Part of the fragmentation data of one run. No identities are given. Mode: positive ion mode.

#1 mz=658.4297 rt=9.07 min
658.4275 100
656.5085 13
656.4564 10
367.2513 9
366.2462 22
345.2660 17
344.2645 55
317.1757 17
215.1844 9
124.0786 18

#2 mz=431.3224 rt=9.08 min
261.1896 8
177.0946 12
163.0786 33
145.0675 5
138.0661 9
137.0625 100
131.0520 16
95.0886 4

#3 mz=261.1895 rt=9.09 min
177.0947 46
163.0785 84
159.0841 14
151.0768 10
145.0678 65
137.0627 96
131.0881 11
131.0517 100
117.0730 29
103.0573 32

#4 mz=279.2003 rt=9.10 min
177.0935 17
163.0788 12
145.0678 26
138.0660 7
137.0628 100
132.0552 9
131.0525 54
122.0393 10
117.0720 10
103.0571 19

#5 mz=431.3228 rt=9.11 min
261.1899 7
177.0944 12
163.0788 33
145.0680 6
138.0663 9
137.0627 100
131.0521 17
95.0888 5

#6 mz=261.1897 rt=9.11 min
177.0950 40
163.0791 82
159.0838 12
145.0679 63
137.0624 85
131.0884 12
131.0520 100
122.0391 10
117.0726 38
103.0572 37

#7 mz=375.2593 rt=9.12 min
375.2593 42
357.2486 13
225.1894 10
203.0745 6
178.0615 11
177.0583 100
149.0631 7
145.0314 38
143.0518 7
137.0627 13

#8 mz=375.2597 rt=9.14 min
375.2595 40
357.2484 11
225.1890 11
203.0750 7
178.0617 10
177.0582 100
145.0316 47
143.0524 8
137.0629 17
95.0889 7

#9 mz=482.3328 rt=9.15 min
482.3318 100
480.3643 9
480.3200 3
479.3572 6
392.2998 2
368.3004 3
215.1856 3
137.0635 20
135.1192 4
109.1039 3

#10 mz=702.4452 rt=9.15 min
702.4443 100
700.4790 3
699.4498 3
576.5182 6
575.5125 20
499.2026 6
409.2606 6
408.2570 23
317.1788 2
308.2976 4

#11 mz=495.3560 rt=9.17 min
495.3629 32
493.4633 26
492.4599 50
359.2389 23
352.3043 23
203.1837 23
177.0588 15
151.0791 22
137.0627 100
119.0875 22

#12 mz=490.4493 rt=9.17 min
490.4495 100
488.4370 7
418.2824 4
407.3591 4
406.3539 10
378.3202 5
353.3111 5
352.3016 9
338.2924 5
137.0642 5

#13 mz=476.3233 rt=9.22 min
476.3229 39
442.2838 21
402.2842 18
338.1787 23
320.1696 20
296.1700 32
282.1532 26
257.1410 23
256.1379 100
182.1007 19

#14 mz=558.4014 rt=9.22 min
558.4029 100
540.3917 8
521.3823 6
422.3480 5
420.3329 6
357.1848 6
338.2146 5
233.1953 4
215.1813 6
137.0627 18

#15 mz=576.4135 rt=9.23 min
576.4194 7
560.4125 11
559.4052 40
558.4028 100
540.3911 8
338.2166 6
233.1943 6
215.1844 9
189.1670 6
137.0624 36

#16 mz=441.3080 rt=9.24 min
332.1749 5
318.1577 15
304.1433 4
215.1814 11
152.0836 9
151.0788 100
133.1036 4

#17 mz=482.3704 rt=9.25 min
482.3703 100
464.3597 3
347.3206 5
346.3168 15
138.0660 5
137.0624 57
135.1195 3

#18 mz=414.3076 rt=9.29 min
414.3060 33
386.3123 16
369.3051 15
368.3004 57
300.2373 9
195.1241 16
194.1208 100
189.1658 14
138.0576 13
119.0881 11

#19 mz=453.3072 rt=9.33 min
303.2358 25
285.2266 26
235.1738 38
223.1736 19
189.1309 21
137.0624 100
135.1198 100
127.1150 18
121.0678 14
107.0889 14

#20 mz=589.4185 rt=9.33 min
187.1155 7
178.0616 12
177.0582 100
145.0316 14

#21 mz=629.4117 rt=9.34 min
629.4119 100
627.5049 3
627.4296 6
626.4995 4
626.4224 5
321.1698 4
189.1682 4
177.0576 3
137.0631 5
135.1192 3

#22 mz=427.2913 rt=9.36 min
219.0688 28
201.0590 4
178.0616 10
177.0581 100
149.0623 5
146.0346 4
145.0310 39
137.0624 10
117.0352 6

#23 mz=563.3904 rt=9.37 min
563.3893 100
561.3823 5
560.3785 8
368.2997 2
359.2004 5
344.2026 2
310.3158 3
282.2832 2
189.1686 3
137.0614 3

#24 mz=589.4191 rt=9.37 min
572.4051 9
571.3992 14
335.2625 12
313.2796 19
261.2254 13
187.1170 11
178.0617 13
177.0583 100
145.0313 15
137.0627 9

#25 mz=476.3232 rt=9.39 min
476.3259 30
459.3150 25
458.3139 68
256.1376 100
233.1937 36
215.1843 59
189.1667 98
159.1202 22
149.0985 37
119.0886 42

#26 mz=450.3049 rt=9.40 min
450.3047 100
246.1168 4
228.1054 5
189.1658 3
151.0796 3
137.0625 41
109.1040 3

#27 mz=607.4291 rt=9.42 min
178.0611 12
177.0580 100
145.0314 19

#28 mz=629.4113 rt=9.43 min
629.4106 100
627.4338 3
627.3940 2
626.4100 1
610.4163 1
490.3412 2
187.1160 2
145.1032 1
137.0639 2
119.0513 2

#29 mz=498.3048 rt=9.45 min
498.3054 26
496.3471 100
137.0626 15

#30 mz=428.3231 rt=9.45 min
428.3209 18
411.3153 12
410.3109 43
233.1937 14
215.1823 28
209.1398 14
208.1371 100
189.1675 50
149.0990 16
119.0889 30

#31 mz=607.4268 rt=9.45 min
605.4224 5
300.2372 30
178.0615 14
177.0939 9
177.0579 100
145.0319 18
137.0619 13

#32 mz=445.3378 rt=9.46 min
275.2050 10
222.1530 8
191.1102 13
178.0982 7
177.0941 47
152.0819 11
151.0782 100

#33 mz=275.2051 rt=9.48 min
191.1104 47
177.0951 100
176.0853 11
162.0691 19
160.0915 23
159.0836 12
151.0785 53
146.0748 28
145.0668 23
117.0717 19

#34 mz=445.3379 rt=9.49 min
425.3304 12
424.3273 24
248.1690 9
215.1833 10
208.1374 10
191.1096 11
189.1672 16
177.0943 44
152.0818 11
151.0785 100

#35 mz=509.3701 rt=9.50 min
507.3704 11
359.3018 13
341.2866 11
291.2391 17
291.1640 23
177.0575 16
138.0650 12
137.0621 100
135.1200 45
107.0896 10

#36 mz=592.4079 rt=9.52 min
592.4050 35
494.3349 49
414.3430 41
373.2395 33
372.2332 37
370.2072 27
272.1329 44
220.1356 22
192.1418 100
137.0621 34

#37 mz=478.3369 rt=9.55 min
478.3376 14
460.3273 29
402.2854 21
322.1860 11
270.1534 15
257.1416 21
256.1375 100
235.2090 16
182.1006 10
137.0627 17

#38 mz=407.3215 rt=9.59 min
180.1134 14
179.1102 97
161.0994 45
138.0661 9
137.0623 100
135.1205 18
133.1042 68
121.0678 12
107.0881 21
93.0736 6

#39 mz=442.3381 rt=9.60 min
425.3305 22
424.3272 63
233.1941 29
222.1524 99
215.1831 58
189.1671 100
166.0892 39
149.0991 34
133.1040 22
119.0881 59

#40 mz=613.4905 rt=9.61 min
613.4901 100
611.3919 20
595.4778 18
335.2625 50
261.2260 26
161.1357 14
147.1201 14
135.1196 17
121.1038 14
109.1039 16

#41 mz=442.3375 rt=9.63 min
424.3271 14
223.1561 16
222.1524 100
215.1830 33
190.1700 11
189.1669 76
166.0890 39
159.1196 11
133.1038 11
119.0882 51

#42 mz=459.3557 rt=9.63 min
424.3260 22
233.1939 21
222.1524 81
215.1823 39
190.1703 17
189.1674 100
166.0901 20
163.0788 25
137.0625 88
119.0878 44

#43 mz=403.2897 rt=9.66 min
403.2897 46
385.2817 19
253.2224 8
203.0701 8
180.1052 14
177.0578 100
145.0303 41
143.0535 11
137.0635 20
95.0873 8

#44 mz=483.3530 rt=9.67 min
483.3565 10
481.3714 13
401.2740 38
251.2042 25
177.0561 8
155.1466 6
138.0654 8
137.0619 100
135.1205 10
81.0729 8

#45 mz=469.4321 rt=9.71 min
469.4316 15
467.3399 54
466.3358 100

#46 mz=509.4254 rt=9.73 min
509.4250 49
507.3581 4
138.0667 7
137.0625 100
123.1213 4
109.1038 4

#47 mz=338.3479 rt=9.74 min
338.3476 70
149.1356 70
135.1193 100
121.1042 74
114.0945 66
107.0885 61
100.0787 66
97.1043 92
95.0886 58
83.0887 92

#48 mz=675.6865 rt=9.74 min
339.3509 27
338.3476 100
322.3244 7
321.3208 24
303.3099 13
149.1356 4
135.1200 4

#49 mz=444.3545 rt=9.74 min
444.3552 20
426.3437 42
368.3011 29
236.1686 16
235.2102 49
222.1530 100
217.1990 15
191.1833 35
166.0898 30
135.1197 16

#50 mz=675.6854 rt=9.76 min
339.3508 27
338.3470 100
322.3244 7
321.3206 26
303.3102 14
149.1355 6
142.1250 6
135.1194 6
114.0939 6
97.1042 6

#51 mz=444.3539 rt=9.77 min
442.3390 10
426.3421 27
368.2994 39
288.2011 11
236.1698 12
235.2099 23
223.1570 14
222.1528 100
191.1834 16
166.0898 23

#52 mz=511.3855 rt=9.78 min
293.2508 5
138.0668 7
137.0626 100
135.1210 5

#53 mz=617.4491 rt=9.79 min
617.4502 5
540.0139 4
195.0690 4
178.0613 12
177.0579 100
145.0313 13

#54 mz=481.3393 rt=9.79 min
331.2687 25
313.2573 18
263.2044 29
251.2041 18
215.1459 9
197.1566 10
189.1312 11
155.1461 10
137.0624 100
135.1195 70

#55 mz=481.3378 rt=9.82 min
331.2688 30
313.2575 29
263.2048 45
251.2049 25
189.1307 22
155.1453 13
137.0623 100
136.1229 12
135.1197 97
107.0882 13

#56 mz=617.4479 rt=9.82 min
617.4472 6
558.0232 8
540.0101 19
477.9965 11
475.9964 5
413.9812 5
393.9744 6
178.0606 13
177.0576 100
145.0308 16

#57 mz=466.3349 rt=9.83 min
466.3366 100
464.3199 6
259.1566 3
258.1508 15
161.1361 2
147.1182 2

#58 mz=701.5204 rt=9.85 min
577.5167 8
576.5134 42
575.5104 100
337.2788 5
313.2780 9
263.2419 6
239.2409 5
183.0436 7
109.1039 5
95.0877 4

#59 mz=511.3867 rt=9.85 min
509.3658 6
492.3893 10
386.3454 11
375.3507 17
374.3483 64
356.2652 10
274.2217 17
246.1906 6
137.0620 100
135.1194 7

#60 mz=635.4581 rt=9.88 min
178.0608 12
177.0575 100
145.0309 18

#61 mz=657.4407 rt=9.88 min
657.4412 100

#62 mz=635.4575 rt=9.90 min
178.0606 12
177.0572 100
145.0307 18

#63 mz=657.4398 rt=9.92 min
657.4403 100
655.4679 6
655.4030 10
654.5358 9
529.3921 20
518.3668 6
503.3780 4
317.1802 7
149.1320 4
137.0577 5

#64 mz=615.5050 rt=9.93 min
615.5039 100
598.4952 10
597.4933 23
337.2782 37
335.2622 34
261.2251 24
135.1195 10
121.1036 10
109.1035 9
95.0879 10

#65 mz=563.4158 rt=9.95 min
563.4138 7
561.3873 6
359.1879 4
341.2117 4
310.3156 5
282.2825 4
138.0662 11
137.0623 100
135.1179 11
109.1038 6

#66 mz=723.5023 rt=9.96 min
723.4996 91
602.5282 7
601.5251 30
599.5064 13
598.4952 33
597.4920 68
576.5115 16
575.5102 33
467.2577 13
148.9996 100

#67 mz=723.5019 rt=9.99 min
723.5009 88
602.5310 6
601.5266 32
599.5063 13
598.4971 29
597.4926 66
576.5144 18
575.5088 35
467.2596 13
149.0002 100

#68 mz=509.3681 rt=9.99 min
138.0663 11
137.0622 100
135.1194 7
109.1044 4

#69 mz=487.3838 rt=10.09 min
317.2522 10
177.0936 13
163.0778 29
145.0675 4
138.0652 9
137.0619 100
131.0511 12
95.0883 4

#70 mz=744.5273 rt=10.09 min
744.5274 100
602.4338 31
601.4314 61
584.4229 17
583.4221 29
555.4248 18
299.2042 23
260.2407 17
189.1659 18
148.9994 17

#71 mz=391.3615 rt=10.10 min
391.3632 100
192.1519 4
191.1452 13
126.0682 4
125.0621 59
110.0420 3
107.0509 3
85.1008 2

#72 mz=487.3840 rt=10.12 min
487.3843 4
317.2530 10
177.0924 11
163.0778 25
149.0995 4
145.0679 5
138.0654 14
137.0622 100
135.1181 5
131.0520 14

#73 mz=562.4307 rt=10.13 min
562.4326 75
559.5149 8
359.1847 10
341.2099 7
310.3141 16
282.2823 11
178.0612 14
177.0567 100
145.0305 22
137.0622 17

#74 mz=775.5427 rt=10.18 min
773.5355 5
772.5269 7
613.4898 10
408.2556 6
337.2737 6
336.2645 12
335.2626 51
261.2255 10
185.0803 6
184.0763 100

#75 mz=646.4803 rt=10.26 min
195.0678 4
178.0602 10
177.0568 100
145.0300 12

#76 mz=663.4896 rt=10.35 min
178.0608 12
177.0573 100
145.0309 16

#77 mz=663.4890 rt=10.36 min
178.0607 11
177.0574 100
145.0306 18

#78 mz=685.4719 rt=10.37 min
685.4719 100

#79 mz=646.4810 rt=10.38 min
646.4741 17
644.5397 14
644.4729 8
643.5363 21
365.3090 8
335.2626 7
178.0594 8
177.0573 100
145.0322 7
137.0612 8

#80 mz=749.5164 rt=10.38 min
749.5176 74
747.5007 15
624.5123 28
623.5074 54
602.5297 11
601.5246 24
469.2751 8
467.2574 9
184.0749 15
148.9999 100

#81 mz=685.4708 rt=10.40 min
685.4718 100
683.7906 1
683.4731 2
574.4718 2
561.4929 1
189.1693 1
177.0584 1
137.0602 1

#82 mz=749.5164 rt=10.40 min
749.5172 93
747.5009 19
624.5099 31
623.5072 63
602.5290 16
601.5250 35
469.2755 11
467.2609 10
184.0758 15
148.9995 100

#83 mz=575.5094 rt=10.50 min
575.5087 100
572.4490 12
324.2931 18
282.2806 14
263.2408 13
239.2427 13
133.1040 12
109.1033 14
95.0877 16
81.0729 12

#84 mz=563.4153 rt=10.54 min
563.4166 5
138.0656 10
137.0619 100
135.1187 12
109.1037 4

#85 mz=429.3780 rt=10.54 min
429.3761 16
219.1403 9
205.1256 17
191.1091 24
177.0938 20
166.0965 12
165.0936 100
163.1138 22
149.0984 22
137.1013 9

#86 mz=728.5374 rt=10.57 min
603.5316 10
602.5285 36
601.5233 100
599.5035 11
384.2922 6
339.2939 7
337.2801 7
265.2536 6
263.2391 9
183.0445 9

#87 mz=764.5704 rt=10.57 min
764.5609 7
762.5208 4
761.5247 6
577.5131 28
576.5116 100
575.5090 92
313.2760 6
239.2407 7
183.0454 7
109.1031 5

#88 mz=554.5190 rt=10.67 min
537.5089 11
536.5084 30
316.2878 12
298.2759 22
280.2655 27
262.2562 23
256.2676 8
138.0667 8
137.0621 100
95.0877 8

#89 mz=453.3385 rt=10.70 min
453.3387 11
188.0422 11
187.0395 100

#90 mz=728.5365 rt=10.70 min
603.5342 9
602.5275 33
601.5240 100
599.5022 12
339.2935 8
337.2780 9
265.2570 6
263.2431 9
262.2566 28
183.0448 8

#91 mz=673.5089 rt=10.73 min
673.5070 29
671.4834 7
520.3809 12
391.2531 6
300.1960 9
215.1843 9
178.0609 20
177.0574 100
145.0316 7
137.0636 8

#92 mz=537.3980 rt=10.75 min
387.3309 29
369.3182 17
319.2664 37
299.3104 16
283.2834 20
282.2824 100
281.2973 18
189.1319 17
137.0620 46
135.1185 70

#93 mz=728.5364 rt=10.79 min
603.5322 10
602.5273 37
601.5229 100
599.5057 8
384.2925 5
339.2931 7
337.2779 7
265.2548 7
263.2393 7
183.0439 8

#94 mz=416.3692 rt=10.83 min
416.3692 29
191.1093 18
152.0824 16
151.0777 100
150.0696 21

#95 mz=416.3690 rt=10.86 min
416.3695 20
191.1093 16
177.0941 5
152.0826 13
151.0774 100
150.0697 19

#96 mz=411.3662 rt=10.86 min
411.3680 13
194.1175 9
191.1089 21
177.0944 9
161.1342 7
152.0883 7
151.0780 100
150.0691 19
109.0674 43
97.0675 14

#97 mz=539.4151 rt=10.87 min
539.4171 6
537.5389 6
299.3073 14
283.2853 18
282.2827 68
281.2974 11
177.0932 8
138.0639 9
137.0619 100
135.1213 7

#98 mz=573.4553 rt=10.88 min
573.4551 100
570.4717 1
318.2173 3
317.2121 17
239.2399 1
177.0589 2
137.1342 1
135.1213 1
109.1033 1
95.0899 2

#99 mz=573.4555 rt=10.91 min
573.4554 100
571.4653 7
570.4462 8
318.2153 8
317.2136 18
295.2317 54
277.2215 40
263.2420 7
137.1007 8
123.1209 15

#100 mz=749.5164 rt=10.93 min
749.5186 93
747.4969 8
746.4869 7
624.5108 29
623.5062 58
602.5272 17
601.5248 33
469.2737 11
467.2594 10
148.9994 100

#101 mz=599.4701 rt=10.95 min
599.4720 100
597.4526 6
596.4623 5
318.2192 4
317.2102 14
151.1477 5
133.1001 5
109.1026 6
107.0892 4
95.0890 4

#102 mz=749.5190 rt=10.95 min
749.5181 84
747.5010 9
624.5095 31
623.5052 60
602.5293 13
601.5237 32
469.2753 7
467.2570 7
184.0747 7
148.9999 100

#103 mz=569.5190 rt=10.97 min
552.5095 6
551.5087 16
314.2810 20
313.2769 100
257.2509 6
239.2420 5

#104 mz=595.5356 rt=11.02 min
578.5267 7
577.5249 27
340.2962 30
339.2940 100
314.2816 24
313.2781 93
265.2574 19
257.2494 9
247.2458 7
135.1210 6

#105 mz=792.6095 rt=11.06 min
792.6031 100
790.5585 3
603.5268 3
398.3111 2
215.1814 4

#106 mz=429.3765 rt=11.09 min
429.3782 8
205.1255 13
191.1080 6
177.0918 7
166.0970 12
165.0936 100
164.0867 35
163.1161 6
137.0964 5
136.0897 6

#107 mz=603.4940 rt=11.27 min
603.4943 100
601.5292 14
455.3460 2
454.3499 5
399.3044 9
339.1620 5
135.1190 2
123.1214 3
107.0910 2
95.0898 2

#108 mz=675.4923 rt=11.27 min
675.4922 100
673.5026 3
672.4920 3
575.5098 1
472.3051 3
471.3068 4
394.2407 2

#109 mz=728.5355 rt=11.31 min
725.5078 15
603.5297 15
602.5276 37
601.5247 100
599.5020 17
339.2923 10
337.2804 8
265.2587 11
183.0437 10
149.0000 17

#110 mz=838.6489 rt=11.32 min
838.6453 100
836.6218 1
836.5641 1
835.5873 2
834.5949 1
662.6299 1
615.5039 1
422.2698 1
262.2556 1

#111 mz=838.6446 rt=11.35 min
838.6459 100
836.5918 4
835.5969 5
834.5864 2
771.5171 1
436.2727 2
422.2710 2
409.2600 1
408.2554 1

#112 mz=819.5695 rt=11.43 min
819.5686 100
817.5905 23
654.6084 4
643.5332 4
637.6005 5
636.5994 10
539.3284 6
536.2994 3
535.2949 8
280.2677 5

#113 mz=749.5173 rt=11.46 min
749.5175 85
747.4965 18
746.4883 40
624.5119 31
623.5072 68
602.5280 17
601.5267 34
469.2766 8
467.2579 9
149.0001 100

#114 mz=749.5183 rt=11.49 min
749.5178 84
747.4925 17
746.4890 48
624.5119 34
623.5091 75
602.5327 14
601.5269 34
469.2737 12
467.2615 8
149.0005 100

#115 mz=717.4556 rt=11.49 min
717.4570 59
648.5595 24
621.4855 15
620.4797 45
619.4802 100
598.4999 31
597.4963 78
575.5141 17
308.2982 15
120.9707 26

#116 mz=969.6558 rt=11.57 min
969.6596 100
686.3883 2
685.3789 3

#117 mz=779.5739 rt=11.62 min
779.5733 100
603.5395 2
524.3293 2
523.3317 13
498.3188 4
497.3183 7
339.2965 3
313.2849 1
265.2531 1
262.2601 1

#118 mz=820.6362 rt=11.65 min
820.6357 100
262.2551 1

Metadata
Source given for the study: food metagenome
Acquired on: maXis
Material: food and beverage
Extract: ethanol
Method: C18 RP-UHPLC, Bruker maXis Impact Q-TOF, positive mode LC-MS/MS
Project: Global Foodomics dataset 3500
Keywords: food
